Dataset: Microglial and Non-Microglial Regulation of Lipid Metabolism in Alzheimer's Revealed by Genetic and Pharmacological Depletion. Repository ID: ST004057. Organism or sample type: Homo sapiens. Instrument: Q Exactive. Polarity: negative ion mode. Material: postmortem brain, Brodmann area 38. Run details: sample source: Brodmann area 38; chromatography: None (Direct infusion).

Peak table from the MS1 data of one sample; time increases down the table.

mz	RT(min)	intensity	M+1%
757.515	1.12	3.3e4	-
580.267	1.12	7.7e4	-
908.529	1.12	6.5e4	-
930.661	1.14	7.8e4	-
968.935	1.14	6.4e4	-
573.325	1.14	6.4e4	-
797.543	1.15	9.1e4	-
723.489	1.15	7.2e4	-
647.459	1.15	6.7e4	-
876.662	1.15	6.2e4	-
592.943	1.15	6.2e4	-
792.522	1.15	4.1e4	-
659.379	1.16	9.7e4	-
926.925	1.16	9.7e4	-
823.559	1.16	8.6e4	-
776.502	1.16	8.1e4	-
843.509	1.16	7.6e4	-
680.568	1.16	6.7e4	-
820.541	1.16	6.5e4	-
897.540	1.16	4.7e4	-
839.590	1.17	1.0e5	-
888.661	1.17	1.0e5	-
770.564	1.17	9.7e4	-
936.663	1.17	9.5e4	-
916.843	1.17	9.2e4	-
970.930	1.17	8.5e4	-
815.591	1.17	8.0e4	-
858.652	1.17	7.8e4	-
698.506	1.17	7.4e4	-
872.564	1.17	6.9e4	-
700.494	1.17	6.6e4	-
816.525	1.18	1.1e5	-
788.488	1.18	1.0e5	-
858.615	1.18	1.0e5	-
562.515	1.18	9.8e4	-
864.603	1.18	9.0e4	-
812.654	1.18	8.7e4	-
760.543	1.18	8.7e4	-
916.609	1.18	8.7e4	-
826.933	1.18	8.0e4	-
